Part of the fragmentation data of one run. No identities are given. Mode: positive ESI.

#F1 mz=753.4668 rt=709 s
> 30 %	198.9755 709.3846 710.3823 753.4656
5–30 %	216.9839 423.1867 497.2354 537.4974 711.3865 712.3647
≤ 5 %	226.9478 301.2131 565.5185 751.4550

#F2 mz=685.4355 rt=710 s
> 30 %	685.4345
5–30 %	136.1269 218.0775 225.0729 295.1542 325.1638 434.4089
≤ 5 %	173.0574 181.1252 196.9908 225.2249 322.2008 351.1418 565.5160

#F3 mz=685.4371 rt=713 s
> 30 %	685.4377
5–30 %	109.1041 123.0455 158.9631 159.0360 176.9919 189.0376 193.0053 194.9344 226.9488 238.1005 353.1582 365.1288 391.0327

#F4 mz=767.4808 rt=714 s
> 30 %	198.9743 767.4785
5–30 %	123.0432 176.0692 185.9817 193.0848 216.9830 305.1169 381.1807 489.2548 511.2383 551.5084 694.4614
≤ 5 %	245.9831

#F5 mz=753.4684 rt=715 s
> 30 %	198.9747 753.4688
5–30 %	198.9402 199.9789 216.9867 423.1826 475.2486 497.2174 537.4944 709.3823 710.3732 711.3814 712.3808
≤ 5 %	176.9966

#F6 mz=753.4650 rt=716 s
> 30 %	198.9752 753.4662
5–30 %	537.4847 709.3790 710.3837 711.3790 712.3824
≤ 5 %	125.0591 180.9746 216.9894 285.2377 299.2598 315.2229 538.4957

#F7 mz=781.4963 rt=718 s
> 30 %	198.9749 781.4888
5–30 %	186.9921 191.1241 231.0951 245.0894 327.1205 337.2180 425.1990 453.3093 489.2377
≤ 5 %	188.0237 255.9517 578.0401

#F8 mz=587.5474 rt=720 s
> 30 %	284.2935 587.5439
5–30 %	149.0660 197.0802 267.1173 285.2942
≤ 5 %	164.0761 174.0919 232.9629 255.2560 315.1750 395.1486 445.3258 450.9936

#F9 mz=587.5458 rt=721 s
> 30 %	284.2921 587.5469
5–30 %	97.0608 117.0095 191.0329 221.1131 255.1156 286.2981 300.2874 312.3185 345.1685 566.2288 585.3837
≤ 5 %	393.2067

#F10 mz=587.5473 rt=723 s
> 30 %	587.5505
5–30 %	113.0623 123.0868 137.0582 175.0296 176.0635 189.0295 207.0967 209.0780 254.1511 284.2896 285.3077 291.1137 307.1428

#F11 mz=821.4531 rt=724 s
> 30 %	198.9749 753.4684 754.4663
5–30 %	216.9847 253.0819 317.1107 354.0297 463.1939 497.2400 511.2353 685.4405 751.3513 751.4582 755.4681

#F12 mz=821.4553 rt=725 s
> 30 %	198.9746 753.4668 754.4818
5–30 %	199.9543 226.9528 237.1035 270.9689 301.2123 310.1390 475.2617 497.2286 503.4060 549.0622 755.4835

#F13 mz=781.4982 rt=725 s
> 30 %	198.9744 781.4992
5–30 %	176.9898 197.0778 199.9778 214.9433 216.9808 217.0492 219.0507 223.0918 497.2279 565.4990 593.5457 725.4604

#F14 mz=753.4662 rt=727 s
> 30 %	198.9743 753.4664
5–30 %	216.9857 537.4914
≤ 5 %	199.9754 301.2020 497.2285 511.2422 565.5201 579.5249 580.5392 679.4308 709.3813 711.3781

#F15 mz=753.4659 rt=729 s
> 30 %	198.9756 753.4677
5–30 %	216.9846 423.1896 579.5336
≤ 5 %	475.2430 489.2710 497.2239 538.5038 580.5526 709.3702 710.3798 711.3948 712.3837

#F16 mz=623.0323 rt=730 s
> 30 %	477.9935 540.0042 558.0166 623.0318
5–30 %	269.9356 329.9559 331.9465 351.9570 353.9474 393.9718 413.9805 415.9702 455.9847 475.9959

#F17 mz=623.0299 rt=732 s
> 30 %	393.9698 477.9877 540.0057 558.0158 623.0312
5–30 %	158.9646 329.9605 331.9488 351.9529 413.9766 415.9703 455.9889 475.9921 541.0099

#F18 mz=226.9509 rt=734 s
> 30 %	184.2063
5–30 %	96.0639 96.0889 114.1255 135.1060 139.0663 148.0876 159.0863 184.1538 184.1679 185.2085 187.1020 201.9777 208.0834

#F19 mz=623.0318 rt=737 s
> 30 %	477.9888 540.0081 558.0163 623.0345
5–30 %	287.9450 331.9500 351.9580 393.9690 395.9689 413.9766 415.9711 455.9889 475.9933 541.0118

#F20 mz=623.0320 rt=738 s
> 30 %	475.9907 477.9881 540.0060 623.0298
5–30 %	289.9423 331.9524 351.9605 393.9688 413.9751 415.9704 455.9832 457.9808 541.0063 558.0211

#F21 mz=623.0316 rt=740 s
> 30 %	477.9863 540.0063 558.0146 623.0312
5–30 %	289.9431 331.9535 351.9583 373.9662 393.9682 413.9736 415.9696 455.9854 475.9897 541.0087

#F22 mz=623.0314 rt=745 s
> 30 %	477.9883 540.0049 558.0150 623.0323
5–30 %	289.9453 331.9535 351.9597 393.9694 413.9750 415.9697 455.9864 457.9819 475.9911 541.0084

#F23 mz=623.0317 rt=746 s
> 30 %	477.9876 540.0055 623.0322
5–30 %	289.9411 331.9534 351.9560 393.9690 413.9747 415.9712 455.9848 457.9864 475.9927 541.0095 558.0147

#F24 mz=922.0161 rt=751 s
> 30 %	922.0191
5–30 %	102.0505 258.9869 622.0262
≤ 5 %	180.9816 234.9133 268.9413 438.2542 581.7598 602.0157 764.1885 789.9991 797.9216 907.4279

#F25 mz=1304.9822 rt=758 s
> 30 %	683.9525 701.9619 703.9567
5–30 %	582.0207 602.0258 663.9411 681.9547 685.9479 702.9721 704.9675 711.9585
≤ 5 %	637.9496 712.9566 713.9551

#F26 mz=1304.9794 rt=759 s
> 30 %	683.9541 701.9628 703.9618
5–30 %	582.0211 602.0234 637.9457 681.9588 684.9536 685.9521 702.9631 704.9648 711.9613 713.9589
≤ 5 %	724.9771

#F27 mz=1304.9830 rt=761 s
> 30 %	683.9513 701.9619 703.9611
5–30 %	582.0138 602.0251 681.9541 684.9531 685.9540 702.9636 704.9634 711.9653
≤ 5 %	637.9441 661.9540 713.9549

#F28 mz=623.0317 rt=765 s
> 30 %	477.9880 540.0057 558.0161 623.0323
5–30 %	289.9419 331.9536 351.9589 393.9698 413.9756 415.9724 455.9860 457.9821 475.9924 541.0080

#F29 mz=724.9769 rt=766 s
> 30 %	701.9617 703.9635
5–30 %	560.9840 582.0139 602.0269 622.0287 637.9586 681.9612 683.9570 685.9417 686.9370 693.9762 711.9526 713.9843

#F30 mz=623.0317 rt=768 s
> 30 %	477.9881 540.0062 558.0175 623.0319
5–30 %	289.9425 331.9523 351.9607 393.9681 413.9751 415.9724 455.9871 457.9827 475.9934 541.0092

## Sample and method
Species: Bacillus subtilis
Acquired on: maXis
Genotype: morphotype S
Strain: EA-CB0015
Data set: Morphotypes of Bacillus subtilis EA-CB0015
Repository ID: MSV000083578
